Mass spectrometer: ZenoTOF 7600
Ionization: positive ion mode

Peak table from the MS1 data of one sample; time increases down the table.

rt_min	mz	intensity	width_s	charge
16.94	859.083	2.2e2	1	-
16.94	505.282	2.2e2	3	-
16.94	562.388	1.8e2	1	-
16.94	603.410	1.7e2	1	-
16.94	739.607	4.4e2	1	1
16.94	564.387	2.8e2	3	-
16.94	500.244	2.5e2	2	1
16.94	669.475	2.0e2	3	-
16.94	873.088	1.9e2	1	-
16.94	941.093	2.9e2	1	-
16.94	1137.110	2.2e2	1	-
16.94	650.570	2.1e2	2	-
16.94	999.079	1.9e2	2	-
16.95	1095.086	1.8e2	2	-
16.95	703.496	3.2e2	2	1
16.95	696.552	3.1e2	1	-
16.95	595.171	3.0e2	1	1
16.95	671.485	2.6e2	2	-
16.95	979.104	2.6e2	1	-
16.95	1027.076	2.0e2	1	-
16.95	566.337	1.7e2	3	-
16.95	659.469	2.9e2	3	-
16.95	517.366	2.7e2	3	-
16.95	557.430	2.6e2	2	-
16.95	581.195	2.1e2	7	-
16.95	510.435	2.0e2	1	-
16.95	515.393	1.9e2	2	-
16.95	917.105	1.9e2	1	-
16.95	1003.074	1.9e2	1	-
16.95	527.389	2.7e2	1	-
16.95	697.556	2.6e2	1	-
16.95	747.521	2.2e2	2	-
16.95	653.513	2.0e2	1	-
16.95	741.195	1.8e2	5	1
16.95	959.063	1.7e2	2	-
16.96	1011.087	1.9e2	2	-
16.96	565.388	1.7e2	2	-
16.96	937.071	2.4e2	1	-
16.96	971.074	2.1e2	2	-
16.96	656.498	1.8e2	1	-
16.96	915.062	1.7e2	1	-
16.96	615.443	1.7e2	1	-
16.96	668.559	3.0e2	1	-
16.96	509.345	2.1e2	2	-
16.96	1047.079	1.7e2	2	-
16.96	616.466	1.7e2	4	-
16.96	675.503	2.3e2	2	-
16.96	923.082	1.8e2	1	-
16.97	1057.068	2.1e2	1	-
16.97	1017.074	1.9e2	1	-
16.97	943.077	1.8e2	1	-
16.97	664.425	1.7e2	2	-
16.97	827.082	2.1e2	1	-
16.97	512.504	1.7e3	1	1
16.97	698.568	9.1e2	1	1
16.97	953.082	2.0e2	3	-
16.97	969.081	1.8e2	2	-
16.98	991.093	2.2e2	1	-
16.98	1001.073	2.0e2	1	-
16.98	596.167	1.8e2	3	-
16.98	568.476	2.2e2	2	-
16.98	613.380	2.1e2	2	-
16.98	643.390	1.9e2	3	-
16.98	935.059	1.7e2	1	-
16.98	655.419	3.1e2	2	-
16.98	670.546	2.5e2	1	-
16.98	612.503	2.4e2	2	-
16.98	685.513	2.4e2	4	-
16.98	907.065	2.1e2	1	-
16.98	529.407	1.9e2	4	-
16.98	909.649	1.9e2	1	-
16.98	524.451	3.7e2	2	-
16.98	528.500	3.4e2	2	-
16.98	587.377	2.0e2	1	-
16.98	993.081	1.8e2	1	-
16.98	899.065	1.8e2	1	-
16.98	1009.063	1.7e2	1	-
16.99	529.504	1.9e2	1	-
16.99	909.059	1.9e2	2	-
16.99	507.425	1.9e2	2	-
16.99	714.573	1.8e2	3	-
16.99	657.437	1.6e3	1	1
16.99	505.092	2.6e2	6	1
16.99	995.078	2.2e2	2	-
17.00	601.375	1.5e3	1	1
17.00	656.426	2.1e2	3	-
17.00	1027.087	2.1e2	2	-
17.00	1099.102	2.0e2	2	-
17.00	678.410	2.0e2	2	-
17.00	961.073	1.8e2	1	-
17.00	697.410	3.7e2	4	-
17.00	521.380	2.2e2	1	-
17.00	527.301	9.7e2	2	1
17.00	695.396	7.8e2	2	1
17.00	639.427	5.6e2	2	1
17.00	751.440	1.9e2	2	-
17.00	1051.086	1.8e2	1	-
17.00	1081.106	1.7e2	1	-
17.01	505.398	8.4e2	2	1
17.01	583.364	3.8e2	2	1
17.01	702.495	3.1e2	2	-
17.01	1111.107	2.9e2	1	-
17.01	1117.096	2.5e2	1	-
17.01	690.462	2.4e2	2	1
17.01	717.501	2.1e2	1	-
17.01	901.083	2.0e2	2	-
17.01	645.416	1.8e2	2	-
17.01	511.401	1.8e2	1	-
17.01	698.429	1.8e2	3	-
17.01	1151.101	1.8e2	1	-
17.01	546.401	1.7e2	1	-
17.01	945.080	1.7e2	2	-
17.01	556.427	2.7e2	2	-
17.01	1049.101	1.9e2	2	-
17.01	1005.085	1.8e2	1	-
17.01	919.077	1.7e2	2	-
17.01	543.389	2.4e2	1	-
17.01	1027.071	2.3e2	2	-
17.01	507.142	1.9e2	3	-
17.02	973.082	2.1e2	1	1
17.02	539.404	2.1e2	2	-
17.02	587.380	2.0e2	1	-
17.02	1039.099	2.7e2	1	-
17.02	518.368	2.0e2	1	-
17.02	588.412	1.8e2	2	-
17.03	585.429	1.8e2	2	-
17.03	540.536	1.5e3	2	1
17.03	544.387	2.3e2	5	-
17.03	523.360	2.2e2	2	-
17.03	699.513	2.1e2	1	-
17.03	549.341	1.9e2	2	-
17.03	664.479	2.3e2	2	-
17.03	583.430	2.3e2	3	-
17.04	556.530	2.7e2	2	1
17.04	517.362	1.8e2	1	-
17.05	537.381	1.8e2	1	-
17.05	1049.083	1.7e2	1	-
17.06	637.307	3.9e2	2	1
17.06	593.368	2.2e2	3	-
17.06	518.369	2.2e2	2	-
17.06	592.418	1.9e2	1	-
17.06	571.383	1.7e2	1	-
17.06	963.081	1.7e2	1	-
17.06	745.416	1.9e2	1	-
17.07	502.382	2.5e2	2	-
17.07	767.402	2.3e2	1	-
17.07	517.366	2.2e2	1	-
17.07	585.418	1.1e3	2	1
17.07	570.447	8.9e2	2	-
17.07	554.177	6.3e2	2	-
17.07	519.372	5.0e2	2	1
17.07	555.178	3.8e2	2	-
17.07	556.176	3.2e2	1	-
17.07	563.358	2.7e2	2	-
17.07	583.208	2.5e2	1	1
17.07	537.152	2.5e2	2	1
17.07	588.413	2.0e2	2	-
17.07	568.567	8.9e2	1	1
17.07	559.132	6.4e2	1	1
17.07	524.540	3.0e2	1	1
17.07	582.207	2.9e2	1	-
17.07	547.403	2.4e2	3	-
17.07	572.425	1.8e2	1	-
17.07	649.437	2.4e2	5	-
17.08	599.437	1.7e2	3	-
17.08	523.324	2.6e2	2	1
17.08	597.457	2.5e2	2	-
17.08	591.432	2.1e2	2	-
17.08	640.587	2.7e2	1	-
17.08	641.590	2.4e2	1	-
17.08	549.410	1.7e2	1	-
17.09	569.453	2.9e2	1	-
17.09	533.387	2.1e2	2	-
17.09	640.537	1.7e2	2	1
17.09	689.518	1.7e2	1	-
17.09	532.392	2.9e2	4	-
17.10	596.510	2.6e2	2	-
17.10	513.414	2.6e2	2	1
17.10	763.606	3.0e2	1	-
17.10	553.449	2.2e2	1	-
17.10	511.447	3.1e2	2	1
17.10	557.440	2.7e2	3	-
17.10	601.466	2.6e2	2	1
17.10	645.492	2.2e2	2	-
17.10	552.485	2.1e2	2	-
17.10	537.341	1.9e2	3	-
17.10	684.562	1.9e2	2	-
17.11	512.417	2.2e2	2	-
17.12	558.396	2.2e2	2	-
17.12	675.677	1.1e3	2	1
17.12	596.598	2.4e2	1	1
17.12	581.181	2.3e2	2	-
17.12	621.399	2.2e2	3	1
17.12	559.396	1.9e2	1	-
17.12	663.459	2.9e2	3	-
17.12	577.373	2.9e2	2	1
17.12	600.466	2.4e2	1	-
17.12	533.427	2.2e2	1	-
17.13	583.468	3.3e2	1	-
17.13	600.461	2.6e2	1	-
